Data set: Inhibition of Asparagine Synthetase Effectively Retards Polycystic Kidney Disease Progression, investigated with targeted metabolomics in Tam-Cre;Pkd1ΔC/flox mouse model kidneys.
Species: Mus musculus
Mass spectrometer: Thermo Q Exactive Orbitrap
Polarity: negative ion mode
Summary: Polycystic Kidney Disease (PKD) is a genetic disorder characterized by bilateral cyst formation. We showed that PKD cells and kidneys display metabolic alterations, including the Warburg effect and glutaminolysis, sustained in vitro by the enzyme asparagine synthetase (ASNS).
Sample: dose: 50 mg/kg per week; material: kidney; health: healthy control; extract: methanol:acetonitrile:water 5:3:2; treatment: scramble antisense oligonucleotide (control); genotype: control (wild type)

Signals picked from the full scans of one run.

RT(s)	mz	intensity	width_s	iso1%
129	459.202	3.8e5	1	-
129	839.487	2.5e5	1	-
129	93.824	7.6e4	2	-
129	390.329	7.1e4	5	-
129	285.083	6.7e4	5	-
129	893.611	6.4e4	8	-
130	566.346	3.4e5	3	44
130	359.262	1.4e5	9	-
130	267.114	1.3e5	2	-
130	541.305	8.7e4	2	-
130	329.233	8.3e4	8	-
130	387.239	7.9e4	3	-
130	548.263	7.5e4	3	-
130	768.546	7.1e4	4	-
130	631.516	1.9e5	1	-
130	319.231	9.3e4	1	-
130	203.108	7.7e4	1	-
130	840.534	7.5e4	12	-
130	422.303	7.3e4	4	-
130	551.362	6.5e4	4	-
130	106.041	6.7e5	2	-
130	815.487	2.6e5	1	-
130	419.283	2.1e5	11	-
130	321.063	1.9e5	1	-
130	523.295	8.4e4	1	-
130	445.139	6.6e4	2	-
130	80.917	5.4e5	29	-
130	96.279	3.3e5	1	-
130	293.176	1.8e5	3	-
130	585.492	1.1e5	1	-
130	445.281	7.0e4	2	-
130	387.275	6.8e4	9	-
131	253.181	2.1e5	2	-
131	435.278	1.7e5	9	-
131	375.309	1.6e5	8	-
131	405.268	1.6e5	3	-
131	587.239	8.2e4	4	-
131	91.305	6.7e4	6	-
131	135.043	6.6e4	8	-
131	194.082	4.6e5	1	-
131	366.168	4.1e5	5	22
131	367.161	3.5e5	11	22
131	574.451	2.7e5	1	-
131	357.247	2.7e5	11	-
131	451.291	2.6e5	10	-
131	97.328	2.4e5	4	-
131	297.171	1.9e5	1	-
131	579.357	1.7e5	8	-
131	389.335	1.5e5	5	-
131	339.236	1.3e5	6	-
131	521.387	1.2e5	11	-
131	778.514	6.7e5	1	47
131	421.148	1.1e5	17	-
131	227.202	9.7e4	14	-
131	127.040	7.4e4	1	-
131	611.402	5.0e5	7	38
131	535.413	2.9e5	5	-
131	381.195	2.3e5	10	-
131	421.299	1.9e5	12	-
131	93.501	1.9e5	1	-
131	618.485	1.4e5	8	-
131	503.163	1.1e5	11	-
131	267.197	1.0e5	4	-
131	219.088	1.0e5	7	-
131	489.147	7.5e4	6	-
131	295.086	7.2e4	2	-
131	289.166	6.0e4	4	-
132	403.289	7.7e5	15	25
132	473.385	5.4e5	33	-
132	389.273	3.5e5	14	24
132	366.164	3.3e5	11	-
132	509.261	3.0e5	6	-
132	525.434	2.9e5	1	29
132	791.487	2.9e5	2	54
132	405.304	2.9e5	11	-
132	535.403	2.7e5	11	-
132	389.331	2.7e5	6	-
132	327.218	2.5e5	2	18
132	407.283	1.3e5	7	-
132	375.257	1.3e5	3	-
132	390.329	1.1e5	4	-
132	889.581	1.1e5	2	-
132	309.207	9.8e4	2	-
132	455.267	9.6e4	12	-
132	375.314	9.0e4	3	-
132	515.235	8.9e4	3	-
132	241.217	8.7e4	8	-
132	348.203	8.1e4	10	-
132	384.177	7.9e4	3	-
132	389.256	6.2e4	10	-
132	352.202	5.3e5	12	-
132	653.358	2.2e5	5	48
132	375.309	1.9e5	6	-
132	253.144	1.4e5	1	-
132	593.390	8.2e4	5	-
132	311.223	3.9e5	2	-
132	432.868	3.3e5	1	-
132	318.905	2.6e5	1	-
132	490.892	2.4e5	1	-
132	391.289	2.1e5	19	-
132	256.236	1.6e5	10	-
132	687.578	1.4e5	6	56
132	343.249	9.9e4	2	-
132	452.294	9.1e4	4	-
132	323.223	8.9e4	1	-
132	417.322	8.4e4	3	-
132	243.124	7.7e4	4	-
132	893.610	6.4e4	2	-
133	430.871	5.8e5	1	-
133	225.150	4.5e5	2	-
133	426.877	3.9e5	1	-
133	488.895	2.5e5	1	-
133	547.422	9.7e4	14	-
133	199.170	6.2e4	5	-
133	80.917	4.9e5	2	-
133	269.212	4.4e5	2	-
133	90.834	3.4e5	2	-
133	446.170	2.9e5	20	-
133	427.182	2.6e5	9	-
133	299.223	1.8e5	1	-
133	90.946	1.6e5	2	-
133	385.260	1.1e5	5	-
133	161.046	9.3e4	5	-
133	146.035	8.4e4	2	-
133	93.824	8.2e4	2	-
133	418.271	8.1e4	9	-
133	126.965	7.5e5	86	-
133	315.254	3.7e5	1	-
133	767.487	3.5e5	2	39
133	368.219	2.6e5	9	-
133	457.211	1.4e5	7	-
133	96.391	1.3e5	1	-
133	160.038	8.1e4	5	-
133	96.503	6.7e4	1	-
133	587.471	4.4e5	2	-
133	426.187	4.1e5	12	26
133	617.482	3.2e5	7	-
133	563.381	2.2e5	1	-
133	378.294	2.2e5	10	-
133	183.139	2.2e5	1	-
133	354.203	1.3e5	3	-
133	363.185	1.2e5	9	-
133	888.576	1.1e5	7	61
133	406.307	1.0e5	3	-
133	127.040	9.4e4	4	-
134	314.077	6.0e5	1	-
134	315.075	4.1e5	1	-
134	450.297	3.1e5	8	-
134	297.047	3.0e5	1	-
134	97.328	3.0e5	11	-
134	418.344	2.8e5	26	-
134	419.152	2.3e5	16	-
134	594.376	2.3e5	5	-
134	597.368	1.7e5	6	-
134	780.592	1.1e5	4	-
134	315.197	1.1e5	1	-
134	840.533	9.9e4	6	-
134	839.563	9.9e4	9	-
134	677.449	9.7e4	8	-
134	712.487	7.1e4	2	-
134	392.292	6.8e4	2	-
134	834.567	6.3e4	2	-
134	156.912	6.0e4	3	-
134	313.238	7.6e5	2	18
134	746.513	7.4e5	9	-
134	88.167	5.4e5	1	-
134	233.155	5.1e5	1	19
134	106.041	4.5e5	2	-
134	868.608	4.2e5	6	-
134	249.150	4.0e5	1	-
134	723.516	3.8e5	7	-
134	806.498	2.6e5	5	-
134	88.279	2.3e5	1	-
134	93.725	2.2e5	1	-
134	779.590	1.3e5	8	-
134	724.485	1.3e5	5	-
134	870.619	1.3e5	11	-
134	612.386	1.1e5	6	-
134	723.497	1.1e5	5	-
134	297.280	1.0e5	4	-
134	816.531	7.7e4	2	-
134	887.558	7.0e4	2	-
134	611.037	7.5e5	1	-
134	83.025	4.6e5	2	-
134	597.022	3.0e5	1	-
134	723.479	1.5e5	4	-
134	136.863	1.4e5	3	-
134	892.607	1.4e5	3	-
134	413.166	1.2e5	14	-
134	750.545	4.6e5	10	-
134	403.325	4.1e5	14	28
134	855.503	1.4e5	3	-
134	335.223	1.1e5	1	-
134	467.232	1.1e5	18	-
134	527.253	9.3e4	7	-
134	760.513	9.0e4	5	-
135	269.118	1.7e5	1	-
135	96.615	1.6e5	2	-
135	808.513	1.6e5	5	-
135	368.265	1.5e5	2	-
